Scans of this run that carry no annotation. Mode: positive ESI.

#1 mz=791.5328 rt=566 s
mz,intensity
81.0306,16
99.0825,8
101.0990,8
117.0895,14
145.0878,5
157.1237,30
177.1144,8
186.1225,8
190.9070,8
197.0621,6
206.1455,12
235.1705,11
264.1791,16
429.2773,7
596.8982,6
747.5003,6
769.0269,10
787.5430,11
788.0615,6
789.0500,24
789.5566,28
791.5363,100

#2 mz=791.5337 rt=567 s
mz,intensity
81.0221,6
99.0797,10
117.0915,6
157.1212,9
227.2035,8
255.1516,5
264.1806,9
309.2445,5
337.1033,7
371.2469,5
445.2330,11
469.3200,5
768.5272,8
770.0363,4
787.5377,11
788.0372,9
788.5397,12
788.5965,9
789.0535,33
789.4890,7
789.5651,26
791.5311,100

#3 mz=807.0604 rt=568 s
mz,intensity
87.0452,9
99.0829,8
117.0902,14
157.1244,12
215.1654,5
229.1457,6
235.1600,7
293.2071,8
341.2405,5
502.2684,6
526.2473,4
786.0538,6
802.6201,5
803.2032,4
803.5458,11
803.6156,10
804.0829,13
804.5975,17
805.0432,7
805.0938,8
805.5397,15
807.0577,100

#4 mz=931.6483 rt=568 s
mz,intensity
117.0894,6
157.1003,2
175.1347,3
255.1540,3
291.2177,2
337.1097,2
503.3179,3
505.3285,3
589.4573,4
590.4471,3
679.4564,4
719.5046,3
737.4956,2
796.5558,2
880.2870,4
880.9350,2
881.2764,2
928.6550,7
929.0513,2
929.1682,13
929.6743,20
931.6459,100

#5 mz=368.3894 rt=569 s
mz,intensity
89.0752,1
109.0621,1
123.0817,2
151.1445,2
172.0746,2
189.0039,1
221.7545,2
229.1435,2
249.1476,1
259.0455,2
273.2596,1
282.1017,2
285.0520,1
313.1482,1
326.3520,3
348.9376,1
366.0878,3
366.1397,35
366.3777,1
368.3870,100

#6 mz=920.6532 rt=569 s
mz,intensity
99.0798,31
101.0969,38
117.0898,100
157.1170,32
175.1330,74
186.1219,51
215.1443,34
233.1718,54
244.1663,71
273.1897,51
291.2171,33
331.2300,32
453.9449,33
505.3357,45
563.3805,29
677.9747,62
679.4512,47
789.9938,61
795.5392,48
916.6241,74
917.1245,77
917.6312,64

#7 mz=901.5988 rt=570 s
mz,intensity
81.0322,2
87.0440,10
99.0803,2
115.0788,2
117.0889,2
175.1310,2
203.1295,4
233.1749,1
337.1015,2
417.2519,1
505.3376,2
563.3764,2
850.0648,1
878.5858,4
879.0926,8
879.6118,4
897.6501,3
898.9385,2
899.1201,22
899.2684,2
899.6232,36
901.5983,100

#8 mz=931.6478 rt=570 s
mz,intensity
87.0414,2
99.0800,3
117.0892,3
157.1235,2
175.1331,2
186.1232,2
233.1772,2
273.1868,2
291.2177,2
331.2119,2
505.3392,2
563.3745,3
679.4570,2
737.5029,3
795.5460,2
880.6272,2
928.1779,3
928.6352,2
928.6642,2
929.1686,13
929.6703,19
931.6462,100

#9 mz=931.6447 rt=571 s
mz,intensity
117.0910,4
175.1330,3
233.1725,2
331.2452,1
389.2519,1
447.2952,2
621.4212,2
679.4625,2
737.5082,2
795.5442,2
796.5444,1
853.5905,1
854.5876,1
880.2832,1
911.6324,1
927.6931,2
928.1733,2
928.6639,3
929.1744,20
929.6705,22
930.0101,1
931.6461,100

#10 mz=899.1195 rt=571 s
mz,intensity
87.0436,50
101.0969,6
117.0905,9
203.1234,8
233.1686,9
371.2357,7
378.3040,6
417.2438,6
573.3646,7
815.0295,7
823.5405,7
827.0819,6
849.5883,6
878.6017,24
879.0987,40
879.5961,16
880.1047,11
895.0979,8
895.6111,7
896.6448,16
897.1461,16
899.1216,100

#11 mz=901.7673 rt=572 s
mz,intensity
81.0473,1
87.0607,9
229.1848,2
258.2139,1
341.2618,1
365.2104,2
417.3207,1
515.4159,1
737.6388,2
878.7650,6
879.2631,5
879.7592,5
880.2777,2
897.8123,2
898.8058,2
899.1294,3
899.2946,27
899.4179,1
899.4617,2
899.7949,37
899.9235,2
901.7686,100

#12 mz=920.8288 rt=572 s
mz,intensity
115.0955,31
117.1132,96
175.1666,100
186.1603,52
215.1843,46
233.2181,56
244.2112,76
273.2395,36
331.2868,29
389.3192,33
447.3712,40
505.4319,44
563.4830,30
621.5397,42
679.5881,36
737.6431,32
790.1372,31
795.6907,31
853.7547,27
916.7907,93
917.2980,63
917.7947,37

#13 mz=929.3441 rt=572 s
mz,intensity
87.0599,11
99.0977,9
117.1127,23
175.1674,18
233.2192,11
291.2748,11
302.2736,10
331.2683,9
389.3292,13
447.3750,9
505.4279,16
563.4804,16
621.5403,20
679.5790,17
737.6364,16
738.6387,14
795.6959,12
853.7552,22
921.3359,11
926.8715,15
927.3671,12
929.3411,100

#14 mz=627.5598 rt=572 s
mz,intensity
81.0462,42
99.1008,43
117.1152,71
175.1650,48
186.1576,36
215.1869,65
228.8568,69
244.2125,59
247.8784,100
267.2291,57
286.9127,53
305.9291,36
371.3067,39
389.3308,36
409.3466,39
447.3823,45
467.3982,38
505.4265,40
563.4811,40
621.5367,53
622.5498,33
625.6213,97

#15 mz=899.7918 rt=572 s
mz,intensity
87.0603,59
117.1123,9
175.1650,12
203.1682,11
261.2164,5
287.2368,5
487.4101,6
814.6866,9
842.0732,8
849.7330,8
850.2484,7
850.7474,5
855.7515,7
878.7581,24
879.2676,28
879.7694,21
880.2581,10
895.7949,7
896.8058,11
897.3130,18
897.7946,15
899.7975,100

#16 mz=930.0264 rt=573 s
mz,intensity
117.1354,12
157.1620,6
175.1988,10
389.4048,8
447.4619,7
505.5271,9
563.5897,10
621.6550,18
679.7195,17
680.7256,6
737.7792,8
738.7898,6
795.8467,10
853.9052,9
911.9793,9
921.0009,6
927.0473,6
927.5447,8
928.0026,7
928.0426,7
928.5190,13
930.0232,100

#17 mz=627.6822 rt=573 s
mz,intensity
81.0605,37
117.1373,58
157.1842,28
186.1933,55
215.2249,33
233.2667,46
244.2564,28
247.9286,63
273.2958,40
273.7891,28
286.9685,32
317.2937,64
331.3459,29
389.3971,48
438.4574,41
447.4598,45
505.5236,27
525.5464,28
563.5880,39
621.6514,44
625.7393,100
627.6855,64

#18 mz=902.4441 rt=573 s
mz,intensity
87.0765,8
117.1336,4
157.1842,2
175.1965,2
200.1942,2
203.2013,2
475.4680,2
849.9236,2
855.9072,2
878.9335,7
879.4414,5
879.9266,3
880.4454,2
898.4773,2
898.9998,2
899.3051,2
899.4624,32
899.9688,29
900.3080,3
900.4720,15
900.6370,2
902.4461,100

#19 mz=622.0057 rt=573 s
mz,intensity
99.1182,23
117.1340,89
157.1808,26
175.1998,66
186.1971,52
215.2275,28
233.2604,43
247.9244,100
248.2598,26
273.2829,32
286.9719,24
302.3206,26
302.8274,27
313.3141,35
380.3915,39
409.4201,33
438.4500,29
447.4618,29
496.5181,31
619.3078,33
619.5972,70
619.6799,56

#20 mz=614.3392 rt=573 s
mz,intensity
81.0638,28
99.1186,44
108.1264,73
117.1356,100
137.1574,32
157.1812,28
166.1916,26
175.1968,55
185.1876,20
195.8839,31
215.2292,47
233.2660,55
273.2992,23
291.3323,24
297.3606,24
331.3290,21
389.4040,35
447.4668,39
611.7197,22
612.1197,56
612.6292,29
612.7336,22

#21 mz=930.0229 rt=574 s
mz,intensity
117.1348,9
175.2000,5
186.1967,5
233.2632,5
389.3977,9
447.4627,8
505.5285,10
563.5888,10
621.6541,12
622.6566,5
679.7153,12
680.7252,4
737.7820,10
738.7862,5
795.8423,8
853.9070,12
911.9829,4
927.0349,5
927.5447,8
928.0421,8
928.5166,8
930.0231,100

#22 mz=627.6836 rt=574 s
mz,intensity
81.0638,54
99.1164,33
117.1354,51
157.1824,36
175.2001,35
186.1956,49
215.2247,58
233.2613,33
244.2598,30
247.9249,78
302.3179,30
317.2940,98
351.3633,32
389.4015,47
438.4576,53
447.4634,65
467.4861,33
505.5218,53
563.5858,51
621.6620,45
625.7355,100
627.6833,36

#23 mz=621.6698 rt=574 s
mz,intensity
81.0626,37
117.1356,100
166.1904,29
175.1972,30
186.1945,57
215.2266,56
233.2655,35
244.2592,41
247.9249,57
267.2738,52
273.2897,33
302.3200,46
380.3886,43
389.3980,30
438.4554,38
447.4697,35
467.4812,40
505.5256,47
619.3143,32
619.6035,72
619.6503,46
619.6926,37

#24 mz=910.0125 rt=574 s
mz,intensity
87.0760,63
101.1358,27
115.1197,17
117.1359,52
137.1588,29
157.1810,33
159.1954,42
175.2004,81
195.2265,30
204.2334,28
233.2644,100
235.2521,16
262.2972,64
263.2950,31
271.3010,18
291.3247,42
349.3876,21
387.4342,21
465.5265,19
870.7316,17
905.9762,15
907.9496,20

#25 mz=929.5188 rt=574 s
mz,intensity
99.1188,6
117.1355,11
175.1996,10
186.1954,5
273.2880,6
302.3206,7
389.3997,6
447.4644,7
505.5299,9
563.5882,7
621.6562,10
679.7214,14
680.7222,5
737.7837,13
738.7865,8
795.8463,9
853.9103,12
854.9125,5
911.9796,8
927.0435,10
927.5435,9
929.5219,100

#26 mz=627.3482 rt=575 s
mz,intensity
99.1162,43
117.1365,69
157.1843,29
175.1976,43
186.1953,52
215.2286,35
233.2652,30
247.9240,88
267.2792,65
305.9884,37
317.2915,100
344.6972,57
345.0317,38
380.3912,44
389.3965,88
447.4595,47
496.5165,32
505.5228,70
563.5886,37
621.6552,51
622.6545,32
625.7349,65

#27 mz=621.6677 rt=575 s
mz,intensity
81.0610,44
117.1352,100
157.1634,31
157.1803,31
186.1974,47
215.2286,73
233.2635,31
244.2588,50
267.2794,69
273.2887,36
380.3899,31
409.4201,79
439.4633,30
447.4638,60
466.4829,33
467.4882,56
467.9896,29
496.5151,48
505.5268,47
619.6041,84
619.6842,37
621.6589,59

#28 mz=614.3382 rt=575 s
mz,intensity
87.0770,52
99.1182,47
108.1260,46
115.1185,50
117.1339,100
137.1576,31
157.1615,17
166.1895,40
175.1988,44
186.1952,25
196.2140,31
215.2279,64
224.2538,18
233.2684,57
244.2478,20
273.2883,25
389.3953,22
505.5213,20
563.5891,30
611.6334,43
612.1219,32
612.6285,20

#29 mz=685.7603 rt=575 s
mz,intensity
87.0781,7
117.1329,7
377.3734,5
401.3812,100
402.3790,24
403.3863,8
457.3693,10
514.4655,5
625.6126,18
626.6236,9
628.9871,12
629.3264,8
629.6628,7
630.0187,7
630.3350,6
647.6138,15
669.8499,8
682.0408,5
683.6749,10
683.7325,18
683.7924,6
685.7647,96

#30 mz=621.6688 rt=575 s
mz,intensity
81.0626,35
117.1344,100
175.1986,45
186.1881,44
215.2247,42
233.2658,25
244.2559,26
247.9246,67
248.2593,26
273.2914,35
302.3210,30
305.9948,27
325.3442,29
331.3267,24
351.3568,27
389.4020,37
409.4240,43
447.4655,57
467.4933,26
496.5175,39
505.5280,29
619.6058,92

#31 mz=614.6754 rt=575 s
mz,intensity
87.0763,27
99.1176,26
108.1273,45
117.1346,100
137.1583,45
166.1894,36
175.1984,63
195.8779,34
215.2299,50
233.2623,72
233.7676,19
234.9178,26
244.2542,20
291.3238,30
331.3596,29
389.3983,57
447.4625,35
505.5239,20
611.6075,34
611.6986,27
612.1263,40
612.6296,41

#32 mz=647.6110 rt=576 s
mz,intensity
81.0630,2
116.0082,2
117.1379,2
126.1460,2
155.1358,2
189.0776,3
194.1908,2
215.2212,3
231.2525,3
240.1952,2
290.2679,2
330.3477,2
337.2322,100
338.2374,7
361.3747,4
362.3927,2
409.1413,3
410.4097,2
644.6086,3
644.7266,5
645.7224,21
647.6091,33

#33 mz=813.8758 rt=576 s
mz,intensity
157.1799,9
208.2093,6
337.2230,9
347.3512,6
371.3730,5
429.4405,7
433.3583,6
447.3829,21
461.4124,14
489.4413,6
506.4532,6
507.4733,6
519.4303,8
534.4653,25
535.4750,100
536.4738,24
537.4772,17
809.8566,7
811.8582,9
811.9429,11
812.3534,11
813.8747,87

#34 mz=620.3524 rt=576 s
mz,intensity
81.0621,61
99.1158,27
101.1365,38
117.1341,46
157.1599,27
175.1983,32
186.1946,42
215.2265,26
247.9226,69
267.2787,61
273.2917,48
302.3241,34
371.3809,25
380.3894,56
389.3999,48
409.4258,37
438.4572,38
447.4651,100
467.4827,31
496.5145,29
505.5250,35
563.5789,26

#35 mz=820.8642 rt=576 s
mz,intensity
99.1190,10
157.1821,9
206.2180,7
235.2480,7
264.2779,6
337.2346,7
354.3785,5
355.3793,6
371.3820,5
764.8193,7
797.8263,9
816.3874,8
816.5477,5
816.8832,12
816.9449,5
817.2056,5
817.3493,5
817.8906,21
817.9785,5
818.3939,37
818.8881,39
820.8646,100

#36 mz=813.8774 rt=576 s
mz,intensity
81.0611,8
87.0759,10
99.1224,6
157.1835,6
206.2204,12
207.2038,5
337.2351,5
433.4035,9
435.4186,6
447.3847,9
461.4078,8
462.4114,13
507.4649,14
534.4609,28
535.4720,84
536.4794,26
537.4667,7
810.9779,6
811.8817,12
811.9531,7
812.3566,11
813.8819,100

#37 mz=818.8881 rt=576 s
mz,intensity
101.1071,15
232.7740,9
287.0063,10
337.2444,10
448.3793,12
462.4021,9
508.4663,10
533.9717,8
535.4738,39
536.4789,54
537.4784,12
734.2878,10
763.8139,10
764.4849,20
769.8298,9
797.8372,20
814.8727,55
815.3488,40
815.7692,9
815.8718,100
816.3749,37
816.8770,50

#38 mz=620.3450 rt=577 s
mz,intensity
81.0614,53
117.1349,87
175.2002,37
186.1954,35
233.2675,33
244.2546,42
247.9241,59
267.2762,42
380.3921,31
389.3987,62
409.4205,63
438.4558,79
439.4581,44
447.4622,100
448.4726,40
467.4870,55
496.5179,31
497.0249,35
505.5242,46
525.5466,32
563.5946,40
617.6697,30

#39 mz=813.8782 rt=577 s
mz,intensity
87.0784,4
99.1184,11
117.1367,4
157.1807,10
233.2632,9
235.2548,4
235.7532,4
264.2877,5
337.2373,5
433.3623,5
435.4258,6
461.4111,7
508.4698,5
534.4696,14
535.4719,59
536.4761,18
810.8561,4
810.9164,4
811.8944,5
811.9346,10
812.3604,4
813.8766,100

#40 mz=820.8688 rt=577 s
mz,intensity
87.0769,5
99.1190,8
101.1069,6
157.1832,6
175.2016,8
235.2470,5
264.2745,5
293.8282,4
337.2325,5
372.3844,7
603.6419,5
768.8248,5
797.8426,11
798.3423,10
798.8520,5
816.8770,20
816.9406,5
817.8834,8
817.9657,6
818.3888,15
818.8965,39
820.8657,100

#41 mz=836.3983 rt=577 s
mz,intensity
81.0618,18
117.1349,11
175.2000,8
177.1818,8
186.1918,10
216.2127,10
233.2430,8
233.2654,8
258.2676,15
259.2742,8
273.2942,14
337.2349,21
351.3738,8
664.7188,7
783.1497,11
784.1719,17
832.9209,8
833.0108,8
833.4120,25
833.9341,35
834.4108,10
836.3974,100

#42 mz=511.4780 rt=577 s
mz,intensity
99.1175,7
124.0956,7
141.0122,9
142.9936,100
144.9869,9
151.0968,7
161.0112,8
203.1693,7
223.2194,10
263.0540,7
311.2925,9
317.0846,10
345.2711,8
465.5449,9
473.1517,7
508.7391,19
508.7754,30
509.1172,9
509.3404,7
509.7330,8
509.7771,19
511.4731,34

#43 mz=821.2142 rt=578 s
mz,intensity
101.1158,4
117.1134,4
157.1536,13
175.1627,4
206.1768,5
233.2225,3
235.2048,16
331.3177,4
337.1730,7
365.2081,3
469.3963,4
661.5795,4
732.5865,3
769.1745,4
797.7132,7
798.2134,5
817.7419,15
818.2367,31
818.7365,47
819.2413,18
819.6308,3
821.2120,100

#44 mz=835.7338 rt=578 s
mz,intensity
87.0616,9
99.1022,6
117.1123,10
131.0592,5
157.1497,7
175.1655,9
233.2188,7
235.2042,7
244.2034,5
337.1714,12
360.3349,6
365.2057,5
783.0052,6
783.3306,9
783.6924,9
815.2051,8
831.7641,11
832.7491,9
833.2648,25
833.7570,23
833.8294,10
835.7310,100

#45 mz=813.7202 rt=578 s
mz,intensity
99.0998,11
157.1506,13
264.2309,9
337.1674,11
433.2748,7
434.3159,7
435.3335,9
447.3061,11
461.3210,9
506.3140,6
507.3678,9
520.3552,6
534.3648,21
535.3734,100
536.3751,32
537.3661,6
791.7167,7
792.6827,7
810.7417,6
811.2081,6
811.7493,7
813.7261,80

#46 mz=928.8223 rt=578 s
mz,intensity
87.0601,75
99.0993,31
115.0962,27
175.1637,38
233.2220,21
389.3262,42
447.3755,42
505.4314,52
563.4839,40
564.4894,19
621.5378,57
679.5942,62
680.5924,34
737.6426,60
795.7076,30
796.6970,21
853.7509,35
907.7886,29
908.2899,23
911.8074,34
926.8680,57
928.8210,100

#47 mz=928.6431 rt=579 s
mz,intensity
81.0307,18
87.0439,84
117.0923,40
233.1707,29
273.1813,19
447.2957,18
505.3331,46
563.3714,36
621.4196,45
622.4251,22
679.4496,37
737.4962,43
738.5042,19
795.5515,23
796.5458,23
853.5850,28
907.6175,53
908.1164,39
908.6300,19
925.6851,23
926.6804,32
928.6454,100

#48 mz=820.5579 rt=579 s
mz,intensity
81.0330,10
99.0798,11
157.1213,10
206.1425,5
235.1644,6
264.1805,5
293.2061,5
337.1029,5
349.2651,6
380.2556,5
651.4986,5
764.1978,7
764.5112,5
797.5489,5
798.0538,8
799.0762,5
816.5634,17
817.5707,6
817.6434,7
818.0688,23
818.5795,32
820.5543,100

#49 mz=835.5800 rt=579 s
mz,intensity
81.0320,6
87.0444,17
99.0830,7
157.1246,6
175.1347,8
206.1377,7
244.1661,9
258.1738,5
264.1816,7
389.2877,6
782.8519,11
783.1884,10
783.5421,9
783.8649,10
824.5970,5
831.5816,8
832.6126,9
832.6863,7
833.0885,23
833.6039,21
833.7078,6
835.5809,100

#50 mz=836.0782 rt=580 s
mz,intensity
87.0424,4
99.0810,6
163.1189,3
264.1825,5
287.1850,4
302.2077,5
325.2171,4
329.1964,4
337.1051,6
429.2744,4
545.3703,4
561.3491,4
671.4596,4
768.2410,3
782.8675,5
783.5303,11
832.6508,4
833.1080,14
833.6018,22
833.6627,4
834.0840,4
836.0813,100

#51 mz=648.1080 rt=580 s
mz,intensity
101.0703,2
117.0914,3
185.1246,2
233.9364,2
247.8235,4
337.1040,100
338.1075,12
361.2376,3
371.2316,3
407.2911,3
445.2875,2
621.4163,2
629.0986,2
645.4682,7
645.5085,5
645.5463,2
646.4764,4
648.1100,38

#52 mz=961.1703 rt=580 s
mz,intensity
99.0815,6
117.0926,8
207.1339,5
337.1094,7
447.2907,8
637.4816,5
647.4739,5
679.4639,5
735.4750,5
792.5859,7
796.5458,5
873.0945,8
957.1741,12
957.3056,8
957.6761,27
957.9894,10
958.1970,30
958.3370,11
958.6950,26
959.1902,17
959.6635,53
961.1684,100

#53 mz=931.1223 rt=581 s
mz,intensity
87.0444,10
99.0816,3
115.0752,2
117.0906,4
175.1344,3
203.1316,2
215.1600,2
273.1871,2
505.3339,2
621.4117,2
679.4613,4
795.5438,2
853.5804,2
854.5984,2
907.6161,7
908.1181,7
908.6253,4
927.6786,2
928.1433,30
928.6479,38
929.1654,30
931.1236,100

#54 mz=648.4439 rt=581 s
mz,intensity
87.0463,2
175.1322,3
186.1212,4
233.1762,2
244.1707,2
247.8392,2
337.1036,100
338.1107,8
361.2372,3
513.6789,2
645.4924,4
646.4370,5
646.5080,3
646.9359,3
648.4429,59

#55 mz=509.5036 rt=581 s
mz,intensity
142.9406,65
157.1324,6
160.9520,10
226.2194,13
243.2442,9
253.2617,27
254.2490,95
255.2510,14
268.2513,6
271.2718,34
281.2913,23
282.2289,7
282.2788,100
283.2924,15
299.3069,18
300.3114,9
301.3108,5
310.3137,9
332.4041,8
467.3946,5
507.3280,11
509.5072,91

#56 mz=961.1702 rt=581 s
mz,intensity
87.0433,4
117.0882,3
186.1223,5
337.1072,4
417.2628,2
429.2891,3
505.3368,3
561.3678,3
617.4150,2
679.4808,2
737.5089,4
793.5213,2
793.6194,4
927.3508,2
957.1896,6
957.3162,3
957.6758,8
958.1887,13
958.6818,17
959.1919,11
959.6497,29
961.1671,100

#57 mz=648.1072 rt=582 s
mz,intensity
81.0314,7
99.0800,3
117.0895,7
157.1020,3
157.1240,3
175.1342,3
186.1251,6
215.1413,3
244.1645,4
247.8295,4
273.1869,4
306.2036,4
325.2182,3
337.0505,4
337.1043,100
338.1051,11
438.2872,4
621.4120,3
645.4882,9
646.4256,8
646.5013,3
648.1072,95

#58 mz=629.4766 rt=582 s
mz,intensity
81.0296,12
87.0421,18
99.0816,10
117.0899,9
175.1357,9
177.1183,7
215.1443,8
233.1718,11
244.1630,7
247.8302,8
273.1748,9
317.1718,100
319.1817,8
325.2253,7
409.2719,9
447.2939,8
612.7449,11
621.4188,14
626.4294,9
627.0947,7
627.4572,17
629.4714,82

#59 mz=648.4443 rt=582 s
mz,intensity
81.0312,3
117.0902,6
175.1327,4
186.1224,6
215.1454,5
247.8325,5
267.1764,3
273.1904,3
286.8646,4
305.8689,3
306.2050,3
337.1053,82
338.1070,12
389.2477,4
447.2990,3
505.3470,3
608.4112,3
621.4203,5
645.4783,3
646.4577,9
646.9279,4
648.4408,100

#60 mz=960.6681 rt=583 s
mz,intensity
99.0800,2
117.0919,2
175.1319,3
337.1103,2
389.2494,2
505.3335,3
563.3760,2
621.4098,3
622.4275,3
680.4742,2
737.5049,3
738.5051,2
853.5913,2
911.6223,2
957.1884,3
957.3282,2
957.6758,4
958.1946,16
958.3263,3
958.5858,2
958.6915,15
960.6670,100

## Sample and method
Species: Homo sapiens
Instrument: maXis
Material: feces
Title: Danone fermentation study
